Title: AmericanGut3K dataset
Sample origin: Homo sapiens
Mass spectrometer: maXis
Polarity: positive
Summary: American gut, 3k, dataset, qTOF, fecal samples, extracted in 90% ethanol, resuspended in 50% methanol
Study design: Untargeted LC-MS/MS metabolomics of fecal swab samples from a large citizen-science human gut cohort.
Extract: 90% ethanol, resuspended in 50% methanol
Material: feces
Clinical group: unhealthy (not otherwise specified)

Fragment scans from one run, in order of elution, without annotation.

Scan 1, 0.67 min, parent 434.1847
434.1895:100
416.1846:12
432.1507:10
112.0745:8
240.1497:7
169.0181:7
120.0864:7
128.0892:7
170.0967:7
193.0470:7
242.0779:7
374.1669:7
415.2515:7
243.0353:7
166.0896:7
398.4782:7
145.1506:6
196.0799:6
203.9751:6
344.0989:6
351.7899:6
388.2249:6
254.1837:6
280.0202:6
364.0404:6
158.0798:5
201.0709:5
245.9835:5
346.7111:5
374.0195:5
401.0265:5
216.0973:5
183.1105:5
186.0573:5
212.0934:5
220.0899:5

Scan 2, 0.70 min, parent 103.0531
103.0529:100
77.0384:8
95.0519:7

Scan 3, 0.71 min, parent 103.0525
103.0528:100
77.0358:13

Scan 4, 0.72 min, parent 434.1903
434.1871:100
169.0977:11
323.1530:9
427.8105:7
306.1362:6
198.9969:6
280.1840:6
349.9539:6
184.0762:6
121.1015:5
328.0918:5
148.0192:5
194.0878:5
168.0650:5
248.1637:5
120.0781:5
127.0850:5
166.0822:5
215.0762:5
255.9081:5
299.1327:5
419.1262:5
255.0826:4
112.0688:4
155.0643:4
202.1764:4
177.1621:4
224.0888:4
240.0359:4
374.1678:4
392.1704:4
104.0691:4
329.1833:4
375.0238:4
252.0818:4
324.1550:4

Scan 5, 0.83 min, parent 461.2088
253.0666:100
242.0962:71
254.0702:18
211.0352:9
389.0270:9
153.0487:8
389.8809:8
244.0682:7
379.8209:7
402.0286:7
224.0833:7
374.8788:6
385.2422:6
240.0928:6
244.1273:6
458.2141:6
461.2126:6
243.0864:6
333.1240:6
137.0782:5
252.0155:5
259.8296:5
331.0370:5
374.1359:5
385.9698:5
417.7518:5
208.0262:4
459.1159:4

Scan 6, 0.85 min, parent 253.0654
253.0639:100
234.0618:9
229.0157:8
179.0766:8
190.0884:8
147.0612:8
211.0369:8
156.0095:6
131.9740:6
144.0971:6
206.0221:6
206.0939:6
190.1432:5
235.0733:5
207.0133:5

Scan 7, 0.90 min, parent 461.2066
242.0987:100
253.0662:50
243.0993:18
231.0840:7
422.0237:5
243.0629:4
247.0472:4
325.7630:4
257.9869:4
153.0516:4
157.1320:4
171.0592:4
409.9558:3
336.1805:3
441.2615:3
234.0760:3
241.0366:3
244.1058:3
356.8972:3
459.1436:3
203.0020:3
221.1223:3
265.0598:3
400.9687:3
451.6585:3
458.2185:3
258.0740:3
344.1045:3
190.0460:2
242.9443:2
243.7675:2

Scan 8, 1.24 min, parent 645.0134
338.8035:100
554.9510:80
300.1089:77
244.9126:71
405.9398:69
274.9064:66
274.9314:66
381.9742:63
412.9707:63
547.9624:63
642.5215:60
283.0720:54
150.9931:51
174.9382:51
406.9386:49
606.7770:49
454.8734:46

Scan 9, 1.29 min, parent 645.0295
645.0241:100
556.7299:68
582.5388:60
387.9250:55
568.8918:55
502.9837:53
449.1421:51
535.0646:47
565.2302:47
599.0367:47
628.7358:47
269.9327:45
602.0085:45
634.8508:43
272.9314:41
345.9112:41
118.8910:40
249.8629:38
491.4008:38
625.8065:36
425.1004:32
164.9305:30

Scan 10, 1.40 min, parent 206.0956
188.0689:100
146.0577:49
144.0787:24
159.0916:24
130.0625:15
132.0829:13
116.0470:8
146.1405:8
170.0631:6
83.0842:6
149.1293:6
117.0556:6
181.9477:5
156.9708:4

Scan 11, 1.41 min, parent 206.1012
188.0689:100
146.0588:47
118.0640:34
115.0540:10
189.0679:9
132.0766:9
155.0623:6
170.0541:5
188.0367:5
186.9553:5
143.0691:4
144.0770:4
203.0017:4
127.0501:4
142.0636:4
117.0567:4
131.0704:4
159.0979:4
128.0582:3
146.0840:3

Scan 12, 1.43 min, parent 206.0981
188.0702:100
146.0597:31
189.0726:16
118.0653:9
144.0790:8
115.0506:7
159.0902:6
132.0796:5
133.0837:4
135.0792:3
157.0734:3
143.0751:3
147.0605:3
187.8133:3
193.0395:3
167.0226:3
119.0680:2
189.0244:2
117.0532:2
155.0585:2
190.0750:2

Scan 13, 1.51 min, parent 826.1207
622.0267:100
623.0266:11
188.0737:11
205.0950:11
287.9434:8
631.0490:8
247.9322:7
475.9993:7
624.0441:7
132.0816:6
146.0574:6
495.1276:6
644.0121:6
587.5626:6
679.9335:6
188.0522:5
750.9379:5
602.0216:5
243.0512:5
401.8093:5
740.1109:5
558.0223:5
711.9368:5
540.0239:5
621.9124:4
823.2004:4
732.8332:4
192.9398:4
285.9538:4
374.9380:4
311.1571:4
331.9530:4
337.0319:4
567.9730:4
786.4475:4
407.9856:3

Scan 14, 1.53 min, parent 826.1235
622.0288:100
623.0312:50
205.0967:47
188.0689:25
678.5120:13
205.0715:12
624.0383:12
379.9233:11
715.9045:11
568.5784:10
643.4877:10
588.5972:10
226.9073:9
455.8558:9
170.0570:9
310.0186:9
269.0130:8
611.6262:8
517.7745:8
710.9467:8
721.0611:8
424.8715:8
290.0138:7
290.9194:7
350.9562:7
528.7997:7
616.3042:7
644.0296:7
267.0860:7
585.1718:7
659.0130:7
397.9660:6
227.9527:6
242.9337:6
524.9222:6
647.0198:6

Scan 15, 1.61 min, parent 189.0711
146.0593:100
118.0623:61
189.0729:39
170.0600:23
144.0767:21
147.0613:20
121.9643:11
143.0695:10
129.0592:9
171.0629:9
178.9191:7
179.0504:7
85.0822:6
142.0629:6
137.9824:6
144.0979:6
156.0314:6
145.0837:5
147.9526:5
155.1048:5
117.0723:4
167.9766:4
165.9773:3

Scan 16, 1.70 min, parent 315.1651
315.1660:100
279.1469:20
188.1089:10
198.0905:10
129.0667:9
293.9812:9
84.0799:8
185.1308:8
212.0527:7
180.1555:7
192.0543:7
175.0036:6
250.1647:6
297.1240:6
171.0448:6
200.0296:6
258.0900:6
285.8529:6
294.0463:6
176.9627:6
220.9041:6
272.2859:6
187.1479:6
198.0177:6
277.0239:6
180.9941:5
243.0381:5
268.1070:5
158.9953:5

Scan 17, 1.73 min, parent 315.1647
315.1670:100
187.1115:10
141.0957:9
279.1518:9
87.0433:8
198.0962:8
313.1755:7
128.0697:7
196.0170:7
270.1057:6
172.0042:6
217.1028:6
236.0955:6
119.0887:5
200.8743:5
146.0919:5
297.1505:5
123.1155:5
142.0151:5
170.1122:5
224.1268:5
296.7588:5
211.9017:4
251.1463:4
131.0463:4
181.0798:4
182.0800:4
236.9829:4
239.1115:4
246.0737:4
294.0874:4
297.2169:4
254.0809:4
255.0557:4
162.0745:3

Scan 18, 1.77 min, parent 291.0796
289.0888:100
291.0830:25
231.0800:10
289.0520:4
289.1831:2
221.0733:2

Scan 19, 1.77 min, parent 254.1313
133.0844:100
103.0372:98
89.0582:69
207.1229:63
131.0687:43
121.0837:33
235.1157:28
87.0443:27
239.1476:17
119.0689:17
134.0869:13
147.0634:10
163.0930:9
151.0933:8
104.0412:8
208.1261:8
165.0762:7
236.1178:6
103.0763:5
177.1138:5
88.0448:5
158.1184:4
191.0900:4
174.1105:4
75.0418:4
207.0792:3
175.0964:3
120.0745:3
132.0801:3
145.0977:3
90.0625:3
122.0846:3
173.0907:3
188.9201:3
225.0105:3
135.0898:2

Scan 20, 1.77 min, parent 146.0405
146.0407:100
126.0440:29
133.0318:14
115.0089:8
135.0471:7
82.0152:7
131.9608:7
121.9648:6
104.0277:6
113.0328:5
110.9753:4

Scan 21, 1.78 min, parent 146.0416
146.0405:100
126.0442:23
124.0305:15
104.0316:14
133.0337:13
121.9650:10
135.0536:8
124.0128:6
122.0404:6
123.9530:5
131.0432:3

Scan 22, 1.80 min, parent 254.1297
103.0375:100
133.0842:75
89.0585:67
207.1220:53
121.0845:42
131.0692:29
87.0424:20
147.0628:16
235.1176:16
119.0685:11
239.1493:10
151.0949:9
254.1326:8
163.0955:7
104.0402:6
208.1277:6
88.0462:4
103.0709:4
107.0701:4
134.0857:4
177.1113:3
195.1253:3
209.1054:3
75.0406:3
122.0880:2
178.2280:2
236.1176:2
165.0758:2

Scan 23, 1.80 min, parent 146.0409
146.0396:100
126.0416:26
117.0372:14
113.0357:13
111.0209:11
115.0064:7
133.0322:6
118.0611:4
135.0490:4
99.0430:4
132.0424:4
124.0292:3
114.9616:3
89.0594:3
100.0259:3

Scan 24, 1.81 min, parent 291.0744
289.0878:100
231.0808:10
232.0900:2
289.0272:2

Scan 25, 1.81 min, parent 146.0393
146.0409:100
126.0426:35
117.0422:16
100.9908:9
117.0176:6
133.9591:5
141.0462:5
133.0302:5
74.9497:4
113.0361:4
125.0444:4
135.0522:4
103.0385:4
89.0192:4
116.9502:4
84.9578:3
113.0219:3

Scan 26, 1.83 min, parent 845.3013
297.0893:100
571.1895:32
669.9878:11
572.2022:10
845.3044:9
441.9156:6
555.1042:6
223.0743:6
722.1175:6
471.0547:6
573.2139:5
618.5710:5
310.8923:5
470.2301:5
399.1102:5
625.1898:5
234.1417:5
298.0939:5
584.2465:4
640.2051:4
207.0995:4
257.0947:4
380.9669:4
666.4621:4
750.0751:4
248.0892:4
269.1011:4
571.1421:4
621.5858:4
610.0826:4
559.0466:4
571.4041:4
768.8185:4
725.9530:4
573.1869:3
580.7395:3

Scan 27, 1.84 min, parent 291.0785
289.0887:100
231.0804:5
232.0854:2

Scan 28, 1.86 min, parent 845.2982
297.0904:100
571.1899:43
298.0941:38
845.2943:25
475.3741:11
572.2021:10
648.4922:9
508.1152:9
311.1760:9
529.6251:8
705.7752:8
408.9868:7
595.9485:7
679.4417:7
505.0974:7
685.0794:7
289.0810:6
299.1436:6
646.3986:6
753.3957:6
675.1808:6
687.0808:6
418.7944:5
810.9791:5
225.1040:5
522.1273:5
707.1449:5
542.9274:5
687.9764:5
470.9218:4
557.9771:4
756.5629:4
405.9948:4
493.0634:4
572.1467:4
573.1989:4

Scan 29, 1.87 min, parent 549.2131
297.0923:100
298.0869:19
313.0599:12
549.2094:10
356.9810:9
307.0181:8
381.0344:7
232.1065:7
265.9266:7
386.3549:6
247.0868:6
276.1068:6
297.0454:6
262.1325:6
382.9571:6
275.1078:6
323.0621:6
520.1133:6
263.0803:5
172.0944:5
291.0709:5
305.0551:5
452.0744:5
219.9176:4
295.1302:4
299.0978:4
402.0696:4
321.2287:4
472.1141:4
477.8976:4
352.0932:4

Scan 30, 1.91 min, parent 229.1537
116.0690:100
229.1510:68
86.0950:61
163.9343:11
209.9260:10
144.9148:9
203.0984:9
210.1930:9
191.1116:9
204.9692:8
121.9665:8
183.0674:8
203.0650:8
145.9291:7
224.0450:7
201.1243:7
212.1239:7
84.0419:6
224.1352:6
